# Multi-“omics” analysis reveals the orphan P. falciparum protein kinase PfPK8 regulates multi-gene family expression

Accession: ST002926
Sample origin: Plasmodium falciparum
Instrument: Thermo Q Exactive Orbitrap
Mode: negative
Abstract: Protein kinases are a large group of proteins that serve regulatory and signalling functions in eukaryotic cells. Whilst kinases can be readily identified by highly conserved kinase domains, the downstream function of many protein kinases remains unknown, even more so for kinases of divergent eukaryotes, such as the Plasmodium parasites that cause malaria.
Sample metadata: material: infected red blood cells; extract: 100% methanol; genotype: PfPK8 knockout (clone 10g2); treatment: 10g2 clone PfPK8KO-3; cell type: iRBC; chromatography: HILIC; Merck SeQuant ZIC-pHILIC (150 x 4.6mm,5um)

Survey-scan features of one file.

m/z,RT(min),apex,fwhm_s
114.936,28.07,5.3e5,5
94.980,28.09,1.1e6,9
863.566,28.29,1.7e6,14
788.545,28.31,3.2e6,13
114.936,28.31,2.7e6,9
716.524,28.31,1.9e6,42
367.224,28.31,8.6e5,34
283.264,28.32,7.0e6,33
213.161,28.32,3.6e6,34
515.329,28.32,2.1e6,44
143.083,28.32,8.6e5,42
277.145,28.32,7.0e5,26
227.140,28.32,5.2e5,33
225.161,28.34,9.8e6,41
109.004,28.34,1.3e6,45
717.531,28.35,7.8e5,41
255.255,28.35,5.9e5,22
207.012,28.37,7.0e5,13
339.200,28.39,5.5e5,28
451.329,28.40,2.7e7,37
739.498,28.40,1.4e7,33
513.329,28.40,1.3e7,35
514.327,28.40,8.4e6,44
678.500,28.40,7.1e6,33
399.250,28.40,4.0e6,35
744.555,28.40,2.8e6,65
487.306,28.40,2.7e6,36
241.156,28.43,1.7e6,43
227.177,28.43,1.3e6,8
255.204,28.43,7.7e5,8
227.232,28.43,7.3e5,4
269.249,28.43,5.9e5,31
281.249,28.47,1.5e6,30
763.505,28.47,6.0e5,24
439.329,28.48,5.4e5,31
255.233,28.50,5.3e7,29
114.936,28.50,4.5e6,27
116.934,28.50,2.2e6,31
227.226,28.50,2.0e6,7
241.217,28.50,1.3e6,26
369.251,28.50,1.0e6,36
467.324,28.50,6.4e5,34
677.497,28.51,1.7e7,33
199.170,28.51,5.6e6,18
265.148,28.51,1.1e6,25
297.153,28.51,9.8e5,24
273.207,28.51,5.3e5,20
311.169,28.53,2.8e6,27
325.184,28.53,2.0e6,29
212.075,28.53,1.2e6,16
279.233,28.54,3.0e6,26
271.228,28.54,6.2e5,19
135.945,28.56,8.4e5,32
391.284,28.56,6.6e5,20
255.197,28.56,5.6e5,7
227.202,28.57,1.0e8,24
227.177,28.62,1.6e6,6
227.220,28.62,1.3e6,7
227.232,28.68,6.6e5,7
123.902,28.73,6.7e5,35
109.004,29.11,1.0e6,19
109.004,29.18,9.3e5,5
109.004,29.26,9.3e5,5
109.004,29.87,1.1e6,44
109.004,30.18,1.2e6,12
109.004,30.27,1.3e6,8
109.004,30.40,1.2e6,12
109.004,30.80,1.2e6,23
109.004,31.24,1.3e6,23
